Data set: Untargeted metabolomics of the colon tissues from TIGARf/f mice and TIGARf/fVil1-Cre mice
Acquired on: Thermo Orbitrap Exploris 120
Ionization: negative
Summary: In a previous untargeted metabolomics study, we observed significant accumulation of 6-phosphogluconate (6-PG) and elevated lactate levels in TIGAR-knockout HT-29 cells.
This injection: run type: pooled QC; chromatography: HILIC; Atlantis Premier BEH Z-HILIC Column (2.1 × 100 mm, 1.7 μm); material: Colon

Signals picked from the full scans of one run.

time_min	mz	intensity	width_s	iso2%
6.40	130.9986	1.7e6	2	-
6.40	273.0103	8.9e5	5	21
6.40	170.0001	6.9e5	5	-
6.41	85.0295	3.6e6	3	-
6.41	154.9986	6.1e5	4	-
6.41	82.4526	4.0e5	6	-
6.41	170.9969	6.9e5	5	-
6.42	407.1239	4.2e5	3	-
6.42	337.0405	3.1e6	8	3
6.42	293.9972	2.5e6	7	-
6.42	217.0161	1.2e6	10	-
6.42	296.9903	4.4e5	6	-
6.43	319.0299	5.2e5	7	-
6.43	217.0031	3.2e6	2	-
6.43	130.9986	1.6e6	2	-
6.43	191.0142	1.4e6	7	-
6.43	336.0442	8.1e5	8	-
6.43	202.0263	5.5e5	7	-
6.44	78.9591	2.2e6	2	-
6.44	88.0404	1.2e6	2	-
6.44	372.9702	6.6e5	7	-
6.44	168.9894	1.6e6	7	-
6.45	112.0517	1.5e6	4	-
6.45	504.9306	1.1e6	3	-
6.45	394.9005	4.0e5	4	-
6.45	504.9431	1.6e6	5	-
6.45	493.9458	1.5e6	3	-
6.45	252.9604	7.0e5	4	-
6.45	154.9986	5.4e5	8	-
6.46	201.0255	3.2e6	8	-
6.46	392.9029	2.8e6	5	-
6.46	193.0240	2.8e6	8	-
6.46	410.9136	1.2e6	5	-
6.46	203.0231	4.8e5	6	-
6.46	580.9295	4.5e5	4	-
6.46	526.9127	4.0e5	4	-
6.46	129.0194	4.9e6	2	-
6.46	251.9617	4.3e6	5	-
6.46	85.0295	4.0e6	3	-
6.46	217.0031	3.1e6	2	-
6.46	78.9591	3.0e6	2	-
6.46	168.9994	2.1e6	2	-
6.46	89.0244	2.0e6	2	-
6.46	130.9986	1.8e6	8	-
6.46	586.9337	4.7e5	5	-
6.46	539.8788	4.5e5	4	-
6.47	88.0404	1.4e6	2	-
6.47	191.0254	1.4e6	12	-
6.47	133.0143	3.2e6	4	-
6.47	304.5530	6.8e5	5	-
6.47	393.9042	4.3e5	4	-
6.47	78.9590	5.0e6	2	-
6.48	381.0478	4.2e6	4	-
6.48	610.1130	2.7e6	7	6
6.48	380.0514	1.1e6	4	49
6.48	363.0372	1.2e6	4	-
6.49	217.0031	2.3e6	3	-
6.49	558.0377	2.6e6	5	-
6.50	112.0122	3.5e6	6	-
6.50	191.0143	1.2e6	8	-
6.50	559.0371	8.7e5	5	-
6.51	175.0248	1.6e6	2	-
6.51	147.0299	1.0e6	9	-
6.52	133.0143	4.4e6	3	-
6.52	128.0353	2.0e6	2	-
6.52	191.0268	1.0e6	4	-
6.52	87.0088	4.9e6	1	-
6.52	353.0039	2.6e6	3	-
6.53	157.0143	1.8e6	3	-
6.53	203.0494	8.7e5	2	-
6.53	129.0194	4.8e6	7	-
6.53	175.0248	2.3e6	2	-
6.53	179.0562	6.5e5	22	-
6.53	653.1551	5.2e5	2	-
6.54	165.0405	9.4e5	7	-
6.54	101.0244	5.4e5	13	-
6.54	864.1135	4.3e5	6	-
6.54	184.9857	5.5e5	4	-
6.55	71.0139	6.3e5	8	-
6.55	128.0353	3.5e6	2	-
6.55	316.0597	1.9e6	6	-
6.55	554.1232	1.7e6	3	-
6.55	649.1017	1.1e6	10	-
6.55	201.0255	8.4e5	38	-
6.55	254.9817	6.9e5	4	-
6.55	197.0568	6.8e5	5	-
6.55	308.0723	6.4e5	4	-
6.55	609.1288	4.5e5	4	-
6.55	297.0612	4.1e5	3	-
6.55	665.1554	4.0e5	3	-
6.56	203.0866	2.4e6	5	-
6.56	201.0710	1.4e6	6	-
6.56	615.1471	1.3e6	3	-
6.56	273.0018	1.3e6	2	-
6.56	203.0822	5.5e5	5	-
6.56	612.1802	4.9e5	4	-
6.56	160.0074	4.6e5	2	-
6.56	275.0174	3.4e6	3	-
6.56	96.9696	1.3e6	10	-
6.56	661.1278	4.9e5	2	-
6.56	362.9935	4.4e5	4	-
6.56	283.2642	4.3e5	7	-
6.56	250.9865	3.9e5	5	-
6.56	296.0635	4.3e6	5	-
6.56	128.0354	3.6e6	3	-
6.56	339.0516	1.4e6	4	-
6.56	210.0884	1.0e6	4	-
6.56	179.0462	9.5e5	4	-
6.56	306.5731	7.4e5	6	-
6.56	288.0660	7.4e5	4	-
6.56	635.1218	5.4e5	7	-
6.56	95.0251	5.4e5	8	-
6.56	146.0459	5.1e5	5	-
6.56	324.0422	4.3e5	4	-
6.57	254.0783	4.6e6	4	-
6.57	306.0714	4.6e6	4	-
6.57	203.0496	2.6e6	4	-
6.57	307.0799	1.8e6	4	-
6.57	408.0463	1.6e6	7	-
6.57	169.0619	1.2e6	5	-
6.57	340.0438	1.1e6	4	-
6.57	482.1018	1.1e6	5	-
6.57	152.7874	6.6e5	4	-
6.57	100.0039	5.0e5	1	-
6.57	653.1012	4.6e5	3	-
6.57	202.0788	3.8e6	6	-
6.57	286.0504	3.7e6	5	5
6.57	306.5682	2.7e6	4	-
6.57	426.0570	2.0e6	5	-
6.57	175.0183	1.7e6	5	-
6.57	307.0692	4.7e5	4	-
6.58	143.0462	2.4e6	5	-
6.58	316.5616	5.5e5	6	-
6.58	326.0429	4.7e5	9	-
6.58	166.9751	2.9e6	2	-
6.58	244.9524	1.0e6	3	-
6.59	74.0247	6.6e5	4	-
6.59	390.0357	6.3e5	6	-
6.59	779.1269	5.4e5	3	-
6.59	325.5195	5.4e5	4	-
6.59	226.9419	3.0e6	3	5
6.60	442.0167	4.3e6	5	-
6.60	166.9751	2.6e6	2	-
6.60	89.0244	2.1e6	7	-
6.60	156.9364	1.4e6	4	-
6.60	148.9646	8.7e5	4	-
6.60	639.1396	5.2e5	13	-
6.60	133.0143	5.0e6	2	-
6.60	391.0321	2.2e6	8	-
6.60	115.0037	2.0e6	10	-
6.61	129.0194	3.2e6	4	-
6.61	128.0354	2.0e6	2	-
6.61	98.0248	4.2e5	9	-
6.62	128.0353	1.7e6	1	-
6.62	154.9986	6.4e5	7	-
6.62	168.9894	1.7e6	4	-
6.63	88.0404	1.2e6	11	-
6.63	74.1187	4.4e5	2	-
6.63	363.0341	4.3e5	8	-
6.63	333.0286	4.8e6	3	-
6.63	361.9957	1.9e6	3	40
6.63	191.0257	5.3e5	5	-
6.63	232.9537	3.9e5	3	-
6.64	334.0263	2.5e6	3	-
6.64	115.0037	1.4e6	3	-
6.64	671.0558	7.9e5	3	19
6.64	335.0243	4.0e5	3	-
6.64	538.0217	3.9e5	3	45
6.64	192.0231	4.3e6	5	-
6.64	689.0462	6.4e5	4	51
6.65	141.0170	9.3e5	5	-
6.66	205.0354	1.4e6	7	-
6.66	74.0247	5.0e5	2	-
6.66	655.1087	9.4e5	3	11
6.66	88.0404	1.1e6	1	-
6.66	83.0251	6.6e5	47	-
6.66	337.0405	5.9e5	7	-
6.66	652.0464	4.1e5	6	-
6.68	89.0244	2.0e6	2	-
6.68	87.0088	1.7e6	3	-
6.68	112.0517	1.3e6	5	-
6.69	88.0404	1.1e6	2	-
6.69	154.9986	5.0e5	1	-
6.70	112.0122	8.2e5	2	-
6.70	290.9677	5.9e5	4	-
6.70	193.0240	5.8e5	3	-
6.70	506.9725	4.3e5	6	-
6.70	601.0091	1.5e6	4	-
6.70	622.9910	8.2e5	4	-
6.70	154.9990	5.0e5	2	-
6.71	168.9894	1.5e6	7	-
6.71	230.1510	6.8e5	6	-
6.73	89.0244	1.8e6	4	-
6.73	88.0404	1.0e6	9	-
6.73	133.0143	3.7e6	5	-
6.73	115.0037	1.3e6	9	-
6.73	112.0517	1.3e6	5	-
6.76	194.9058	9.7e5	15	-
6.79	89.0244	1.6e6	5	-
6.79	116.9286	5.2e5	34	-
